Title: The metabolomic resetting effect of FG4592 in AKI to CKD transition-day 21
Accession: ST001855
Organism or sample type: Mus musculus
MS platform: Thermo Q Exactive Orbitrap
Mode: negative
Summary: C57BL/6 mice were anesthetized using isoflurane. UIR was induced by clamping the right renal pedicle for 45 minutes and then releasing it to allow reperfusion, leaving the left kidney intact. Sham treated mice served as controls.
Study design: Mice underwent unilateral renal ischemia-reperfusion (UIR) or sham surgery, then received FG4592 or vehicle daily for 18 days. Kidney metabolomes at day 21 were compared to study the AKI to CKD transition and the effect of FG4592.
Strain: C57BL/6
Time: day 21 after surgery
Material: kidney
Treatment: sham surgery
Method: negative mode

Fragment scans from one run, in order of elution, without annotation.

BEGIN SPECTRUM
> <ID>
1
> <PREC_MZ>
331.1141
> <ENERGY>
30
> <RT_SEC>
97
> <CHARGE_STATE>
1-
131.0810	0.03
154.0611	1.00
173.1040	0.04
END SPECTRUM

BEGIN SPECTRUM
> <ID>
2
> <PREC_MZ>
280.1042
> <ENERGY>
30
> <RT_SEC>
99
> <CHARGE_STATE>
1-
88.0385	0.25
109.0393	0.07
112.9844	0.15
130.0497	1.00
221.8195	0.04
END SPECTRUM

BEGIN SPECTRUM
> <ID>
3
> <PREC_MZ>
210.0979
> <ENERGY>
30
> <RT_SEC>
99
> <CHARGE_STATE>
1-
58.9817	0.35
59.0122	0.47
124.0391	1.00
132.8557	0.49
153.0546	0.62
163.0603	0.73
173.1036	0.62
END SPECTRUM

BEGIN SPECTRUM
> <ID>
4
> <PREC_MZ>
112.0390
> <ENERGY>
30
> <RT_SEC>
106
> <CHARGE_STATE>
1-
57.0329	0.04
66.0333	0.33
68.9942	1.00
69.0329	0.06
83.0120	0.02
85.0280	0.10
112.0387	0.69
END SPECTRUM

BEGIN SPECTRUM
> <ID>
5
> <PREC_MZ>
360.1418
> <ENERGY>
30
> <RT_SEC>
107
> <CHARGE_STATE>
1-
67.0089	0.03
112.0391	1.00
139.0498	0.47
168.0763	0.05
244.0258	0.04
END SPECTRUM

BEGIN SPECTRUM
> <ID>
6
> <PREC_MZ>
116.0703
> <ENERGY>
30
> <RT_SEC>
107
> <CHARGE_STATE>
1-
73.0280	0.03
116.0703	1.00
END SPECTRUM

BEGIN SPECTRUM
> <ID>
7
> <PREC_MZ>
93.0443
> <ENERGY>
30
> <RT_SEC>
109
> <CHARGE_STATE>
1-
66.0334	0.06
93.0444	1.00
END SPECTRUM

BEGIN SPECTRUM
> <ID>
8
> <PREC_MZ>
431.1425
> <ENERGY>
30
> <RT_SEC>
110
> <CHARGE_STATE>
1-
117.0863	0.04
168.0768	0.30
239.1150	1.00
283.9140	0.06
END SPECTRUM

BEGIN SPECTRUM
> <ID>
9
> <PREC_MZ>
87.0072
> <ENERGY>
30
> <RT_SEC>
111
59.0121	0.10
59.9837	0.03
70.9817	0.03
87.0073	1.00
END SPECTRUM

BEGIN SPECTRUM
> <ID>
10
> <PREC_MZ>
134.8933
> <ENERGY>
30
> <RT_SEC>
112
65.0127	0.01
75.0071	0.03
92.0239	0.38
99.9241	0.01
107.0346	0.02
134.8934	1.00
END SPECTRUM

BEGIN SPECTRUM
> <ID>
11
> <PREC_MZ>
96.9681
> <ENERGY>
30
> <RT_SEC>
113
78.9575	1.00
96.9678	0.23
END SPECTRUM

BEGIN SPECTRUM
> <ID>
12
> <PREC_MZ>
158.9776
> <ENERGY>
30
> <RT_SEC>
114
72.0435	0.04
74.0229	0.05
88.0385	0.03
97.0639	0.05
102.9873	0.24
115.0746	0.05
116.0162	0.73
116.0488	0.04
128.0340	0.75
130.9823	1.00
131.9832	0.09
158.9773	0.05
END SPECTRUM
